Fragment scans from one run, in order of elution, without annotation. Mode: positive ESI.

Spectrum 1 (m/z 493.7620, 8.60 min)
mz <- c(105.070, 493.758, 226.117, 248.132, 144.077, 166.093, 133.090, 204.109, 131.086, 89.057, 103.055, 226.128, 147.082, 89.064, 177.110, 270.146, 177.128, 133.082)
intensity <- c(100, 22, 10, 8, 7, 7, 6, 5, 5, 5, 5, 4, 4, 4, 4, 3, 3, 3)

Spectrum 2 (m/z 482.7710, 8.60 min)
mz <- c(105.070, 89.063, 133.087, 225.129, 121.066, 106.074, 165.093, 103.054, 149.096, 437.275, 253.162, 133.079, 89.056, 77.045, 269.142, 102.066, 147.078, 237.137)
intensity <- c(100, 17, 14, 12, 9, 8, 8, 7, 6, 5, 5, 5, 4, 4, 4, 4, 4, 4)

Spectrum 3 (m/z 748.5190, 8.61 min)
mz <- c(175.132, 117.087, 117.096, 133.085, 233.174, 709.228, 429.201, 291.214, 429.184, 730.244, 178.153, 227.106, 453.300, 589.803, 645.001, 191.088, 504.235, 625.958)
intensity <- c(100, 80, 74, 47, 44, 43, 42, 33, 28, 18, 17, 17, 16, 16, 16, 14, 14, 14)

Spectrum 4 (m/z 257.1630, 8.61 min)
mz <- c(95.084, 109.101, 81.072, 123.116, 109.108, 97.104, 201.110, 137.135, 69.071, 187.094, 79.055, 207.217, 186.132, 207.224, 133.067, 215.164, 216.135, 107.088)
intensity <- c(100, 48, 42, 40, 35, 31, 30, 27, 25, 24, 20, 18, 17, 17, 17, 16, 15, 14)

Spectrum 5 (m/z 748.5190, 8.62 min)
mz <- c(429.194, 117.096, 175.136, 233.177, 343.140, 117.086, 149.070, 730.362, 349.262, 133.085, 198.193, 709.271, 665.297, 663.209, 487.145, 593.281, 598.689, 663.276)
intensity <- c(100, 94, 75, 52, 38, 36, 36, 33, 31, 25, 21, 19, 16, 16, 16, 16, 14, 14)

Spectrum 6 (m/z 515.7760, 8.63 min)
mz <- c(105.070, 515.769, 226.117, 204.108, 248.131, 106.075, 144.075, 133.084, 225.128, 166.090, 121.066, 133.092, 89.061, 278.152, 103.057, 177.113, 270.149, 226.132)
intensity <- c(100, 20, 10, 10, 9, 8, 7, 7, 6, 5, 5, 5, 5, 4, 4, 4, 3, 3)

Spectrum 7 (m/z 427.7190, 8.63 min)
mz <- c(105.071, 427.716, 121.065, 147.082, 133.092, 103.057, 117.072, 91.058, 98.984, 106.073, 119.085, 163.114, 405.197, 89.059, 343.133, 129.069, 149.094, 133.083)
intensity <- c(100, 18, 18, 11, 7, 6, 5, 5, 4, 4, 4, 4, 4, 4, 3, 3, 3, 3)

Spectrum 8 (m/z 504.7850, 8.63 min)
mz <- c(105.072, 133.086, 121.068, 225.129, 89.060, 337.112, 134.094, 165.097, 147.085, 208.065, 102.066, 332.159, 361.209, 165.089, 276.178, 77.044, 225.119, 175.099)
intensity <- c(100, 28, 21, 14, 13, 11, 10, 10, 10, 9, 7, 7, 6, 5, 5, 5, 5, 5)

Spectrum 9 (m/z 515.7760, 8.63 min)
mz <- c(105.070, 515.769, 226.118, 133.086, 89.062, 248.132, 144.076, 204.107, 177.112, 270.146, 225.130, 106.074, 300.164, 121.063, 133.094, 375.203, 419.233, 131.086)
intensity <- c(100, 21, 19, 12, 10, 10, 9, 8, 7, 6, 6, 5, 5, 4, 3, 3, 3, 3)

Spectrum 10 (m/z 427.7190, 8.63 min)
mz <- c(105.070, 427.718, 121.064, 98.984, 106.074, 133.086, 163.111, 103.052, 243.128, 147.087, 121.073, 148.083, 321.170, 129.067, 305.165, 191.108, 100.990, 233.073)
intensity <- c(100, 24, 9, 7, 6, 6, 5, 5, 3, 3, 3, 3, 3, 2, 2, 2, 2, 2)

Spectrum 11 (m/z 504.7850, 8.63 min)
mz <- c(105.071, 133.088, 121.065, 225.133, 89.058, 337.112, 89.071, 106.072, 121.073, 177.112, 89.064, 102.073, 122.067, 332.156, 80.056, 465.288, 363.183, 113.077)
intensity <- c(100, 29, 26, 23, 14, 11, 10, 9, 9, 9, 9, 8, 8, 8, 7, 7, 7, 6)

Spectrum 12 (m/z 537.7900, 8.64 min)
mz <- c(105.070, 105.075, 226.118, 248.131, 144.076, 89.060, 204.103, 225.130, 270.142, 133.091, 166.088, 133.083, 131.086, 269.150, 221.141, 121.071, 106.076, 188.102)
intensity <- c(100, 39, 25, 23, 19, 18, 18, 13, 12, 12, 11, 11, 8, 8, 8, 7, 7, 7)

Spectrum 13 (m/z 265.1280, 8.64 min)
mz <- c(250.135, 235.112, 236.121, 221.097, 222.104, 251.140, 232.125, 237.134, 223.116, 209.099, 223.107, 221.134, 207.119, 237.121, 209.128, 206.106, 217.105, 222.142)
intensity <- c(100, 80, 47, 22, 15, 15, 8, 7, 7, 7, 6, 5, 5, 5, 4, 4, 3, 3)

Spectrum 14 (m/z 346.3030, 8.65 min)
mz <- c(298.312, 299.317, 307.189, 306.190, 118.092, 123.083, 328.331, 85.104, 122.081, 88.075, 56.050, 222.985, 222.973, 119.089, 74.061, 79.060, 301.084, 266.303)
intensity <- c(100, 23, 22, 16, 6, 5, 5, 4, 4, 4, 4, 3, 3, 3, 3, 3, 2, 2)

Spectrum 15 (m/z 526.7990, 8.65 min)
mz <- c(105.071, 133.086, 121.063, 105.079, 269.154, 225.129, 89.059, 106.079, 177.112, 131.071, 155.095, 131.090, 121.070, 193.115, 221.142, 103.055, 165.091, 147.080)
intensity <- c(100, 56, 20, 20, 19, 18, 16, 15, 13, 12, 12, 12, 10, 9, 9, 8, 8, 7)

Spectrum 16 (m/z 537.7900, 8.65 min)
mz <- c(105.070, 226.118, 133.086, 144.076, 225.128, 248.137, 204.105, 106.073, 177.114, 89.060, 144.084, 270.144, 248.126, 269.152, 131.089, 166.095, 270.160, 121.069)
intensity <- c(100, 19, 15, 13, 12, 11, 8, 8, 7, 7, 6, 6, 5, 5, 5, 5, 4, 4)

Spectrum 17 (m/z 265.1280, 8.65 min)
mz <- c(250.136, 235.113, 236.117, 221.096, 223.112, 236.129, 222.103, 237.127, 251.140, 232.131, 249.130, 207.116, 221.108, 209.098, 217.101, 232.120, 207.082, 220.122)
intensity <- c(100, 93, 46, 28, 16, 12, 12, 11, 10, 8, 7, 6, 6, 6, 5, 5, 4, 4)

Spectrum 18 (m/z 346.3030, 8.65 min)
mz <- c(298.311, 307.184, 306.196, 299.315, 307.200, 88.079, 306.187, 222.975, 264.134, 118.090, 145.071, 105.029, 265.166, 310.206, 337.195, 78.988, 211.110, 85.106)
intensity <- c(100, 22, 21, 17, 17, 16, 13, 12, 7, 5, 4, 4, 4, 4, 3, 3, 3, 3)

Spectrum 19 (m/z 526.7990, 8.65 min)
mz <- c(105.070, 133.085, 89.059, 121.066, 133.095, 103.054, 165.092, 131.076, 225.130, 226.137, 102.063, 87.045, 124.081, 269.161, 93.076, 121.059, 106.071, 125.097)
intensity <- c(100, 51, 28, 20, 18, 14, 14, 13, 12, 11, 9, 9, 9, 8, 7, 7, 7, 7)

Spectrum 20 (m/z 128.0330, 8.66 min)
mz <- c(102.047, 78.048, 126.043, 77.041, 126.049, 103.050, 76.032, 52.038, 87.017, 89.041, 78.039)
intensity <- c(100, 11, 7, 4, 3, 3, 3, 2, 2, 2, 2)

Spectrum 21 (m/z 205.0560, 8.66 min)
mz <- c(164.063, 115.056, 187.076, 169.067, 131.085, 159.082, 116.062, 187.086, 128.066, 91.055, 141.071, 163.057, 145.064, 177.075, 190.084, 190.074, 117.066, 189.074)
intensity <- c(100, 77, 61, 46, 46, 35, 34, 30, 29, 26, 23, 21, 21, 18, 16, 16, 15, 15)

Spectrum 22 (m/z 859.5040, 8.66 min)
mz <- c(133.085, 177.113, 269.156, 89.060, 221.140, 133.097, 255.158, 121.064, 131.087, 131.073, 105.070, 131.066, 223.111, 265.171, 313.177, 175.099, 148.091, 533.314)
intensity <- c(100, 59, 28, 26, 20, 19, 19, 18, 17, 16, 15, 15, 14, 14, 14, 11, 10, 10)

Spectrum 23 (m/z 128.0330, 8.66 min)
mz <- c(102.048, 78.048, 126.050, 126.041, 103.052, 103.047, 101.039, 113.039, 76.030, 74.018, 77.040, 98.061)
intensity <- c(100, 16, 8, 5, 4, 3, 2, 2, 2, 1, 1, 1)

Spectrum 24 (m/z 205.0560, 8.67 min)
mz <- c(164.063, 187.074, 169.064, 115.056, 131.085, 128.061, 116.059, 141.069, 91.058, 159.079, 129.072, 187.085, 178.079, 178.089, 176.062, 145.066, 141.076, 91.051)
intensity <- c(100, 61, 47, 45, 39, 28, 27, 26, 20, 19, 18, 18, 14, 14, 14, 14, 13, 13)

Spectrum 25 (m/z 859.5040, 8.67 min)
mz <- c(133.088, 859.504, 269.153, 131.075, 121.064, 105.073, 221.135, 132.054, 255.171, 223.114, 539.726, 117.089, 445.253, 131.066, 89.063, 743.953, 177.116, 265.171)
intensity <- c(100, 49, 43, 31, 24, 23, 22, 21, 20, 19, 18, 16, 15, 15, 15, 15, 14, 14)

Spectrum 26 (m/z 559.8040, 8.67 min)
mz <- c(105.071, 226.120, 559.798, 144.078, 133.087, 248.133, 89.059, 177.116, 204.106, 121.065, 270.142, 225.124, 166.087, 269.154, 188.107, 225.134, 278.147, 89.066)
intensity <- c(100, 32, 29, 26, 17, 17, 15, 12, 12, 8, 8, 7, 6, 6, 5, 5, 4, 4)

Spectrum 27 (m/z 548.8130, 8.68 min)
mz <- c(105.071, 133.092, 89.064, 225.130, 121.064, 133.084, 131.079, 177.112, 131.086, 106.078, 106.072, 102.067, 103.058, 175.100, 509.256, 226.138, 269.157, 89.058)
intensity <- c(100, 34, 23, 16, 16, 13, 11, 10, 9, 9, 8, 8, 8, 8, 7, 7, 7, 7)

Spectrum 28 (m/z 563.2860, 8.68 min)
mz <- c(105.076, 158.084, 209.162, 248.282, 479.237, 390.945, 89.083, 73.025, 507.286, 441.793, 133.087, 92.060)
intensity <- c(100, 66, 63, 61, 60, 59, 54, 51, 50, 49, 47, 43)

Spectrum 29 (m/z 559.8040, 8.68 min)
mz <- c(105.070, 559.799, 144.077, 226.118, 204.108, 89.061, 166.092, 270.145, 133.084, 248.134, 177.111, 225.128, 133.093, 269.150, 278.148, 188.102, 106.072, 256.137)
intensity <- c(100, 25, 23, 23, 15, 13, 12, 10, 10, 10, 10, 9, 9, 9, 9, 9, 9, 8)

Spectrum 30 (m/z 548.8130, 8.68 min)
mz <- c(105.069, 133.087, 105.076, 177.108, 124.080, 89.064, 77.046, 269.154, 89.060, 147.082, 121.062, 175.098, 80.056, 323.172, 149.101, 155.099, 121.070, 350.104)
intensity <- c(100, 42, 30, 28, 28, 27, 24, 24, 19, 19, 18, 16, 16, 15, 15, 14, 13, 13)

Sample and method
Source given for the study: cover crops
Preparation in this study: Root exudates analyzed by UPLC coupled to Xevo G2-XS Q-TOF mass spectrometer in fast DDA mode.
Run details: material: root exudate
Project: CoverCrop RootExudates LCMS/MS DDA
Accession: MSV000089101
